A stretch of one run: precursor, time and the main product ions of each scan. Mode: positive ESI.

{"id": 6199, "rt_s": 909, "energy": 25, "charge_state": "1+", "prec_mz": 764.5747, "peaks": [[77.9250, 1], [81.1075, 1], [102.1283, 100], [305.7457, 1], [324.2338, 1], [466.5176, 1]]}

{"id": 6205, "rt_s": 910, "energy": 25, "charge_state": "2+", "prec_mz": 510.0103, "peaks": [[88.8605, 3], [97.4842, 9], [113.0201, 4], [182.8446, 4], [304.3001, 10], [354.4453, 4], [371.3491, 4], [439.9393, 4], [510.0098, 100], [574.9838, 4], [715.7161, 4]]}

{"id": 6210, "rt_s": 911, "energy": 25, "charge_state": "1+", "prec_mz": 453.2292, "peaks": [[89.0605, 3], [102.1283, 100], [104.0434, 2]]}

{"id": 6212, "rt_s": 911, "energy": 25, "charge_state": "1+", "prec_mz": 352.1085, "peaks": [[80.3565, 4], [97.4813, 15], [102.1283, 100]]}

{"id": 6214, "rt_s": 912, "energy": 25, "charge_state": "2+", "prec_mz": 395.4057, "peaks": [[97.4811, 6], [183.2096, 4], [191.7227, 3], [220.7225, 4], [242.7646, 4], [337.8502, 10], [338.3515, 4], [358.3620, 7], [386.8920, 94], [387.3924, 25], [395.4058, 100], [494.0133, 4], [522.5980, 6], [732.7337, 5]]}

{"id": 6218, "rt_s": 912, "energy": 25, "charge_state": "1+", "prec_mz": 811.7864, "peaks": [[76.0531, 4], [115.9946, 3], [142.9693, 3], [275.3214, 3], [430.3052, 3], [579.9572, 6], [580.0482, 10], [811.7847, 100]]}

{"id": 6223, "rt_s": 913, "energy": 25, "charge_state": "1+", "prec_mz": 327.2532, "peaks": [[81.0701, 24], [83.0862, 22], [89.0605, 47], [95.0861, 55], [97.1019, 29], [109.1015, 48], [127.1118, 79], [133.0864, 44], [153.1826, 23], [204.8516, 24], [327.2521, 100]]}

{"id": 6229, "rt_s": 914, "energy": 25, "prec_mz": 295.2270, "peaks": [[81.0703, 47], [90.9771, 85], [95.0857, 46], [137.0602, 55], [145.0006, 51], [164.9210, 52], [268.7133, 54], [277.2171, 100], [295.2258, 89]]}

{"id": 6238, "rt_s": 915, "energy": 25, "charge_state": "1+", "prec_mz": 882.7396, "peaks": [[95.0857, 55], [95.9632, 51], [197.0809, 100], [424.4989, 59], [467.2432, 62], [585.0325, 69], [717.5622, 89], [733.5491, 70]]}

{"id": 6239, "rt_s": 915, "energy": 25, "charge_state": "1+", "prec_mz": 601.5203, "peaks": [[81.0705, 23], [83.0865, 20], [86.1061, 15], [89.0605, 21], [109.1017, 29], [123.1173, 21], [133.0861, 26], [135.1172, 19], [209.1517, 22], [265.2267, 16], [297.1344, 16], [307.0111, 16], [545.3381, 17], [601.5161, 100]]}

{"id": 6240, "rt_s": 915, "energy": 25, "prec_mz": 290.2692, "peaks": [[93.8684, 8], [180.1769, 6], [197.1791, 6], [242.2477, 12], [290.2670, 100]]}

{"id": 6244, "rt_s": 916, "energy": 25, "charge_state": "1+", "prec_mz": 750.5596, "peaks": [[88.1127, 100], [97.4826, 16], [100.2731, 3], [230.7946, 4], [371.6322, 4], [658.2549, 4]]}

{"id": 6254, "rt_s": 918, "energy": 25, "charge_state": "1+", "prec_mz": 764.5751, "peaks": [[95.9775, 1], [102.1283, 100], [262.0075, 1], [265.7914, 2], [715.5331, 1], [751.0645, 2]]}

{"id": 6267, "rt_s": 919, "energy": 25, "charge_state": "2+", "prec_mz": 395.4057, "peaks": [[78.6466, 4], [91.7169, 3], [97.4807, 13], [123.0919, 4], [167.9382, 3], [177.7822, 4], [190.8428, 4], [337.8495, 7], [350.3584, 3], [386.8919, 100], [386.9663, 4], [387.3941, 32], [395.4056, 94], [590.2695, 4]]}

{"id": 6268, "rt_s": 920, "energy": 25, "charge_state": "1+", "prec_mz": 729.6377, "peaks": [[81.0705, 6], [329.6852, 3], [625.5267, 4], [729.6359, 100]]}

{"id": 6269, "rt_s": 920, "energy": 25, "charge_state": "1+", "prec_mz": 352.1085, "peaks": [[102.1283, 100], [124.8422, 2], [164.9209, 3], [348.0083, 2]]}

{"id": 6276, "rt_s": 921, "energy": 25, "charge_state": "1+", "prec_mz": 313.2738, "peaks": [[81.0708, 21], [83.0863, 33], [87.0484, 26], [313.2714, 100]]}

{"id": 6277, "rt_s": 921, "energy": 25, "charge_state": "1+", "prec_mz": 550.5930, "peaks": [[298.3107, 2], [439.2038, 1], [550.5927, 100]]}

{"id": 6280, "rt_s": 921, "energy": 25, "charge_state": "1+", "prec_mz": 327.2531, "peaks": [[81.0706, 42], [89.0603, 34], [95.0860, 33], [97.1020, 22], [109.1018, 49], [123.1174, 23], [127.1122, 47], [186.0702, 19], [217.1938, 28], [318.8135, 22], [327.2525, 100]]}

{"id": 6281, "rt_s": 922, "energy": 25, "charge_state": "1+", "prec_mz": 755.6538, "peaks": [[141.1371, 6], [159.1354, 5], [173.1561, 6], [353.2705, 6], [734.6864, 7], [755.6500, 100]]}

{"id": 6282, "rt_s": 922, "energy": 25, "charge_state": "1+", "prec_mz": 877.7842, "peaks": [[81.0708, 29], [95.0861, 74], [109.1018, 56], [123.1172, 41], [225.2211, 37], [234.9400, 29], [453.3562, 100], [523.4713, 96]]}

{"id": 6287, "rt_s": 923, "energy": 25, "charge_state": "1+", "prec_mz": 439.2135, "peaks": [[88.1127, 27], [102.1283, 100], [183.9870, 4], [204.1502, 4]]}

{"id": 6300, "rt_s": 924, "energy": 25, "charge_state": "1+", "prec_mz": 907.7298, "peaks": [[78.5629, 18], [97.4839, 100], [99.6461, 21], [113.9844, 19], [136.3802, 27], [205.3581, 20], [230.2068, 27]]}

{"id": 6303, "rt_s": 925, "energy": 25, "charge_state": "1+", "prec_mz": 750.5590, "peaks": [[88.1128, 100], [126.1494, 3], [216.9233, 3], [300.0120, 3], [457.4940, 3]]}

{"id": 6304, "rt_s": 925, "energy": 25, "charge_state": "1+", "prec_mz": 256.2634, "peaks": [[75.0765, 4], [80.9483, 4], [256.2639, 100]]}

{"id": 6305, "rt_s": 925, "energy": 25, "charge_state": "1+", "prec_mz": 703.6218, "peaks": [[140.1561, 15], [432.8504, 18], [644.3019, 18], [703.6199, 100]]}

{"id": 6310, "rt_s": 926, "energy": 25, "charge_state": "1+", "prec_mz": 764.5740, "peaks": [[102.1283, 100], [198.0672, 1], [267.1526, 1], [333.1052, 1], [467.2222, 1], [535.3261, 2], [569.7646, 1]]}

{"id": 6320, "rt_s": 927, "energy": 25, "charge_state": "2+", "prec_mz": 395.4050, "peaks": [[97.4823, 32], [98.4822, 4], [111.8274, 4], [123.0918, 5], [165.5066, 4], [229.9551, 6], [337.8504, 8], [339.5727, 4], [341.7820, 4], [358.3570, 5], [386.8921, 90], [387.3947, 22], [395.4059, 100], [522.5933, 6]]}

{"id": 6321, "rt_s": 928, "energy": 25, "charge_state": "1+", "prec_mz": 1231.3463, "peaks": [[81.6655, 14], [97.4802, 100], [97.4870, 32], [120.1244, 15], [151.7988, 15], [229.9870, 16], [550.4801, 16]]}

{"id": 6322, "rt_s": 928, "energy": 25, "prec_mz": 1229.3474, "peaks": [[122.9893, 84], [157.1846, 78], [157.9299, 81], [230.0170, 100], [434.7540, 87], [607.0624, 77], [944.0349, 88]]}

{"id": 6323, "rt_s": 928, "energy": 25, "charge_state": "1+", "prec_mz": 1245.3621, "peaks": [[230.0331, 100], [840.2891, 58], [952.1524, 56], [1046.0706, 58]]}

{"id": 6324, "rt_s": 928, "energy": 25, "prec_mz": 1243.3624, "peaks": [[80.9484, 81], [231.1584, 87], [243.0180, 78], [243.8797, 79], [479.2901, 100], [605.7001, 91]]}

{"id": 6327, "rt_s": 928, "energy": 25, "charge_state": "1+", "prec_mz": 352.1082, "peaks": [[102.1283, 100], [132.8466, 2], [331.7198, 2]]}

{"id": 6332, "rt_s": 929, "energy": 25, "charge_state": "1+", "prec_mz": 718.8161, "peaks": [[79.8689, 6], [121.9939, 1], [125.1079, 7], [126.1110, 1], [593.6332, 1], [594.6390, 6], [718.8178, 100]]}

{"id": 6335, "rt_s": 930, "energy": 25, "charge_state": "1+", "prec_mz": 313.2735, "peaks": [[81.0706, 40], [97.1014, 59], [119.1474, 29], [135.1171, 37], [173.1954, 39], [181.1790, 37], [271.2271, 66], [272.1758, 40], [313.2729, 100]]}

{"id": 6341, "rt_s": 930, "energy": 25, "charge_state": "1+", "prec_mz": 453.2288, "peaks": [[77.9644, 2], [102.1283, 100], [140.1726, 2], [154.9513, 2], [209.8427, 2], [226.1902, 2], [230.1000, 3], [260.0244, 2], [429.4506, 2]]}

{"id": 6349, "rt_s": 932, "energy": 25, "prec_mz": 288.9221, "peaks": [[77.8505, 5], [83.8404, 4], [90.9773, 100], [95.4370, 4], [97.4783, 6], [97.4849, 16], [113.8980, 4], [122.1881, 4], [220.9354, 37]]}

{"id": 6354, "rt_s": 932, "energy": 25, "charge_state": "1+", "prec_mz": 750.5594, "peaks": [[88.1128, 100], [94.7452, 3], [97.4802, 12], [130.6688, 4], [165.4557, 4], [333.4438, 4]]}

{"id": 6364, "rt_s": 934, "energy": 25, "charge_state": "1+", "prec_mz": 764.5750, "peaks": [[88.1128, 5], [102.1283, 100], [137.9265, 1], [200.0597, 1], [315.8273, 1], [349.2690, 1], [486.5477, 1], [577.2952, 1]]}

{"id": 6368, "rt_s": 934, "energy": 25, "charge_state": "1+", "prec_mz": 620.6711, "peaks": [[84.9207, 10], [85.1019, 40], [98.9416, 8], [174.2217, 10], [182.0007, 8], [213.7637, 8], [230.1827, 11], [256.2634, 84], [284.2953, 100], [397.0185, 9], [620.6735, 14]]}

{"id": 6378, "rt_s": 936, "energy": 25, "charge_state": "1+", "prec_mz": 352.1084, "peaks": [[102.1283, 100], [155.0261, 4], [275.1042, 5], [299.6996, 4]]}

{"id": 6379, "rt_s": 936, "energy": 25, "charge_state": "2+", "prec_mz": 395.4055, "peaks": [[97.4799, 30], [97.4868, 9], [207.0779, 4], [226.8910, 4], [230.1974, 6], [337.8475, 8], [386.8919, 99], [387.3939, 31], [395.4057, 100], [522.5984, 9], [732.7511, 7]]}

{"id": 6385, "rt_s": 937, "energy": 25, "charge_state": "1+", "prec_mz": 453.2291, "peaks": [[90.2887, 1], [95.5377, 2], [97.4785, 3], [97.4845, 3], [102.1283, 100], [118.6334, 2], [127.1073, 1], [260.3871, 2]]}

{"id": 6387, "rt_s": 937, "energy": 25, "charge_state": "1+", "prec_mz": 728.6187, "peaks": [[77.0552, 11], [83.0110, 31], [167.1043, 26], [177.0189, 11], [195.0995, 100], [211.0943, 36], [322.7267, 12], [368.3414, 13], [505.1307, 12], [563.4412, 90]]}

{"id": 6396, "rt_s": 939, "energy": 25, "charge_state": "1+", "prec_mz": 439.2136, "peaks": [[88.1127, 33], [102.1283, 100], [247.0714, 4]]}

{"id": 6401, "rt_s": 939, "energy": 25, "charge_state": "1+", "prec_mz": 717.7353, "peaks": [[84.0813, 5], [125.1075, 100], [194.1734, 4], [593.6350, 100], [615.6354, 5], [674.6894, 17], [717.7316, 15]]}

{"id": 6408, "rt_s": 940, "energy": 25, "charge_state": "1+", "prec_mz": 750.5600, "peaks": [[88.1128, 100], [131.0367, 3], [143.8182, 3], [356.9130, 3], [571.7977, 4], [669.4233, 3], [712.9838, 3]]}

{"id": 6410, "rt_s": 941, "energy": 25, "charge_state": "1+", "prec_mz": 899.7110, "peaks": [[95.0859, 4], [99.9680, 6], [184.0743, 4], [351.2307, 6], [549.4894, 9], [571.4689, 13], [617.4565, 6], [643.4671, 5], [645.4899, 4], [671.5029, 4], [881.6722, 2], [899.7097, 100]]}

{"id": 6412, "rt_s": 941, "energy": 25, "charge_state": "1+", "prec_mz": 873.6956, "peaks": [[97.0770, 5], [110.9687, 3], [184.0743, 7], [351.2303, 4], [523.4692, 5], [545.4534, 4], [554.9279, 3], [617.4475, 7], [638.6740, 3], [645.4799, 6], [873.6943, 100]]}

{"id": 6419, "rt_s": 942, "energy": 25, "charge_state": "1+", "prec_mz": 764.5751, "peaks": [[102.1283, 100], [106.9552, 1], [408.4461, 1], [500.3914, 1]]}

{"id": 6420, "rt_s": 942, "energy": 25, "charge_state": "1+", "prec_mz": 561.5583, "peaks": [[140.3927, 1], [561.5585, 100]]}

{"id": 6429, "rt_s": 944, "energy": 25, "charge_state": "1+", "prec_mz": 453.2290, "peaks": [[102.1283, 100], [229.9830, 2], [271.1404, 2], [306.6973, 1]]}

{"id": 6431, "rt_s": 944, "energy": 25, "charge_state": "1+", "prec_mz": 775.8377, "peaks": [[184.0730, 1], [193.9628, 1], [254.2479, 27], [391.2828, 1], [522.5980, 20], [592.5271, 1], [775.8390, 100]]}

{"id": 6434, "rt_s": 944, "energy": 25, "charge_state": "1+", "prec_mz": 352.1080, "peaks": [[97.4819, 9], [102.1284, 100], [107.1191, 5]]}

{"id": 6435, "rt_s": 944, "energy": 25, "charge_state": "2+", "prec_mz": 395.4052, "peaks": [[97.4840, 9], [130.7627, 4], [144.6289, 4], [161.0034, 5], [161.4955, 4], [273.2990, 4], [337.8502, 8], [386.8920, 95], [387.3952, 21], [395.4053, 100], [443.8921, 4], [522.6002, 6], [732.7438, 12]]}

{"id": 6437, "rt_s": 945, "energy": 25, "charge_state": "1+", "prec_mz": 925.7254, "peaks": [[76.0856, 3], [81.0705, 3], [95.0860, 4], [102.8583, 6], [109.1022, 3], [162.1670, 3], [258.1719, 3], [315.3565, 3], [351.2304, 7], [575.5010, 6], [597.4899, 6], [669.4915, 7], [671.5067, 4], [925.7237, 100]]}

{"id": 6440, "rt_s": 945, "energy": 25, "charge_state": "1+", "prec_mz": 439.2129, "peaks": [[88.1129, 33], [97.4795, 17], [97.4863, 8], [102.1283, 100], [154.4905, 5], [174.3667, 4], [419.8437, 6]]}

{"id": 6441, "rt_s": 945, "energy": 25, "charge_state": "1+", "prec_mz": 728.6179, "peaks": [[97.0747, 52], [195.0980, 81], [230.1927, 100], [501.8936, 62], [558.2703, 57], [563.4417, 64], [584.4114, 60]]}

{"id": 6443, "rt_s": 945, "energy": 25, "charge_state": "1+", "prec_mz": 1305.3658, "peaks": [[102.0745, 95], [134.8683, 96], [733.7375, 96], [809.6540, 99], [1187.7825, 100]]}

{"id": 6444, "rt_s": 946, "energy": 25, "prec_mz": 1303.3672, "peaks": [[91.0778, 77], [110.0681, 85], [141.9920, 78], [599.7967, 100], [771.4400, 97]]}

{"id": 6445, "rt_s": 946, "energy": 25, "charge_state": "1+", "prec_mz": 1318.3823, "peaks": [[90.9666, 77], [101.8501, 83], [299.9970, 73], [535.3057, 83], [539.8557, 85], [722.4450, 92], [1270.6091, 100]]}

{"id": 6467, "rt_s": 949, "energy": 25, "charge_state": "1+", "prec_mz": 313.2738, "peaks": [[81.0709, 32], [85.1021, 28], [95.0862, 34], [109.1003, 20], [215.2403, 21], [217.1953, 20], [271.2255, 30], [313.2724, 100]]}

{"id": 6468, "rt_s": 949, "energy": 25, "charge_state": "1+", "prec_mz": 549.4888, "peaks": [[81.0706, 19], [83.0860, 18], [83.0913, 9], [95.0860, 35], [109.1013, 15], [123.1168, 16], [148.9221, 9], [227.1996, 10], [265.2542, 14], [549.4855, 100]]}

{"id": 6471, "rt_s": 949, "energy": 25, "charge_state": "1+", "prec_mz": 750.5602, "peaks": [[76.0146, 3], [88.1127, 100], [126.9673, 3], [249.7897, 2], [331.0070, 3], [365.6928, 3], [407.4077, 3], [533.2414, 3], [580.0277, 11]]}

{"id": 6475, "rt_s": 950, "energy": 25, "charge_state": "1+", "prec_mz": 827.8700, "peaks": [[91.9797, 1], [91.9859, 5], [306.2794, 30], [318.9888, 1], [395.1922, 1], [522.5984, 21], [827.8705, 100]]}

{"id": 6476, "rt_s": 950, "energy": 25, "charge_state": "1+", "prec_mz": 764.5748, "peaks": [[102.1283, 100], [161.8268, 1], [302.2073, 1]]}

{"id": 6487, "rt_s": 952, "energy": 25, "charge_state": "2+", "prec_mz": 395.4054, "peaks": [[77.3221, 3], [78.0258, 4], [97.4817, 7], [161.6047, 3], [162.6522, 3], [163.6063, 3], [247.7915, 3], [252.9268, 3], [277.2909, 4], [337.8501, 9], [386.8925, 91], [387.3934, 21], [395.4055, 100], [439.9869, 4]]}

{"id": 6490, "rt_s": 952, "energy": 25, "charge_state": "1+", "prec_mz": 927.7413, "peaks": [[95.0863, 2], [103.0765, 2], [103.0828, 4], [184.0733, 4], [350.9397, 2], [353.2455, 2], [363.3394, 3], [524.4828, 2], [575.5026, 4], [597.4893, 7], [623.5060, 3], [645.4888, 9], [673.5173, 4], [927.7418, 100]]}

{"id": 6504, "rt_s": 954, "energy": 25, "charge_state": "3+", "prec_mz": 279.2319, "peaks": [[80.9486, 54], [81.0705, 19], [93.0700, 11], [95.0858, 22], [97.4813, 11], [109.1016, 12], [121.1012, 15], [149.0233, 20], [243.2100, 11], [261.2205, 18], [279.2321, 100], [579.9980, 15], [580.0905, 15], [669.8958, 10]]}

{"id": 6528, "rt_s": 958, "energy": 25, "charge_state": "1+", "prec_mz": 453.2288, "peaks": [[95.0857, 2], [102.1283, 100], [149.8768, 2], [246.9358, 2]]}

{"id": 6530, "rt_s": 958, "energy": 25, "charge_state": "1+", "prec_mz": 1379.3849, "peaks": [[177.9144, 94], [230.9863, 89], [533.0972, 93], [675.2129, 97], [755.0920, 100]]}

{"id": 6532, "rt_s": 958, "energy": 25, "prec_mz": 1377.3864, "peaks": [[232.9948, 100], [297.1289, 82], [305.1120, 90], [321.1158, 96]]}

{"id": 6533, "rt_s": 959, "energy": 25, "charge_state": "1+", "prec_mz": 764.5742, "peaks": [[102.1283, 100], [195.1990, 1], [459.0113, 1], [475.8502, 1], [503.8771, 1], [634.6075, 1]]}

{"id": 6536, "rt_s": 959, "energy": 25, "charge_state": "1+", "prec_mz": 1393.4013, "peaks": [[134.9180, 55], [141.0498, 55], [213.8315, 54], [230.1331, 100], [237.2743, 61]]}

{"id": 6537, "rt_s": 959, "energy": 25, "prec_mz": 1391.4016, "peaks": [[113.0941, 42], [579.9982, 100], [731.1422, 45], [1199.7001, 51]]}

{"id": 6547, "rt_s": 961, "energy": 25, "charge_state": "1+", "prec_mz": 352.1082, "peaks": [[97.4823, 5], [102.1283, 100], [130.3257, 2], [200.5654, 2]]}

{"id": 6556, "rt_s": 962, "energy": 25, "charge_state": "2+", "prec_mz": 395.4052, "peaks": [[82.8165, 5], [97.4824, 18], [178.1474, 5], [214.0249, 4], [225.3475, 4], [310.0195, 4], [337.8515, 7], [341.4465, 4], [386.8925, 99], [387.3932, 25], [395.4053, 100], [522.5899, 5]]}

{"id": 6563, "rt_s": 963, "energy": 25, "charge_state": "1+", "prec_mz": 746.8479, "peaks": [[82.9780, 1], [82.9835, 5], [89.0608, 1], [133.0862, 1], [163.9964, 1], [180.1199, 1], [184.0732, 5], [199.9928, 1], [746.8480, 100]]}

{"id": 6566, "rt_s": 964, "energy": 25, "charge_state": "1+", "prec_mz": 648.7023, "peaks": [[85.1020, 26], [174.0705, 5], [284.2949, 100], [648.7012, 7]]}

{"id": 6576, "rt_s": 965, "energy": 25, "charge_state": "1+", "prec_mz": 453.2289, "peaks": [[89.0604, 2], [102.1283, 100], [152.9133, 2], [230.2332, 3]]}

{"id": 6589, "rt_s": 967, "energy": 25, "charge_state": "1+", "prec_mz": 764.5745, "peaks": [[102.1283, 100], [242.2413, 1], [541.4352, 1], [586.6787, 1]]}

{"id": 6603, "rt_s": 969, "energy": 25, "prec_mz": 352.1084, "peaks": [[102.1282, 100], [121.9578, 2], [145.9771, 3], [166.1784, 2]]}

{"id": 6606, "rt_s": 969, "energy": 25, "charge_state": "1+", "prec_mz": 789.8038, "peaks": [[84.0822, 2], [123.0921, 9], [184.0739, 5], [194.1295, 3], [207.1612, 13], [208.1451, 8], [225.1712, 9], [268.2136, 3], [500.3203, 2], [522.5983, 3], [548.6129, 3], [565.6395, 12], [715.7181, 7], [789.8032, 100]]}

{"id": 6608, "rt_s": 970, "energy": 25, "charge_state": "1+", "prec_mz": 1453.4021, "peaks": [[83.0865, 13], [95.0866, 10], [234.2446, 10], [274.9696, 100], [283.3493, 11], [390.7473, 9], [575.5028, 14], [577.5157, 39], [593.4379, 11], [603.5332, 37], [851.4733, 13], [877.4879, 13], [1163.8053, 10]]}

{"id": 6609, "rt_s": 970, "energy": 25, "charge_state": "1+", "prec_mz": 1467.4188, "peaks": [[80.0971, 55], [112.0957, 51], [274.9704, 100], [1270.1002, 61]]}

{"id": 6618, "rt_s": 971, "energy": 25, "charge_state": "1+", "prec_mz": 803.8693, "peaks": [[282.2794, 29], [522.5978, 21], [803.8694, 100]]}

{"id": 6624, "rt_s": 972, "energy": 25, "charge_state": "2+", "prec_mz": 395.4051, "peaks": [[97.4790, 6], [97.4847, 6], [266.4685, 4], [337.6858, 4], [337.8500, 6], [338.3492, 4], [339.1726, 4], [339.4446, 4], [386.8921, 79], [387.3943, 22], [395.4050, 100], [532.6107, 5], [732.7390, 4]]}

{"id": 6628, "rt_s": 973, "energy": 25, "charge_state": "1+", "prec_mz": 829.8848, "peaks": [[81.0707, 1], [83.0863, 1], [95.0863, 1], [225.2225, 1], [308.2950, 26], [522.5979, 21], [523.4737, 3], [548.6144, 1], [570.5482, 7], [829.8853, 100]]}

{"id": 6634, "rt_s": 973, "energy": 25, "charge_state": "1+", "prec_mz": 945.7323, "peaks": [[75.9742, 20], [88.1131, 22], [102.1282, 30], [945.7253, 100]]}

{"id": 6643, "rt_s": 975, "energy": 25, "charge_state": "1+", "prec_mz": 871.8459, "peaks": [[152.9470, 42], [300.0759, 31], [346.7661, 36], [352.9872, 33], [379.3492, 36], [441.5078, 34], [455.4672, 34], [466.4858, 100], [604.4616, 36], [670.9583, 42]]}

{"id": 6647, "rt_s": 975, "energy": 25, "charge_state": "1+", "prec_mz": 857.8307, "peaks": [[428.4084, 40], [579.9953, 51], [580.0756, 100], [771.9221, 41]]}

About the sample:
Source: Homo sapiens
Acquired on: Thermo Q Exactive Orbitrap
This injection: a blank or control run
Material: renal cancer cells
Method: positive ion mode
Genotype: control shRNA (shNC)
Extract: methanol-chloroform lipid extraction
Strain: RCC4
Medium: DMEM with 10% fetal bovine serum
Study: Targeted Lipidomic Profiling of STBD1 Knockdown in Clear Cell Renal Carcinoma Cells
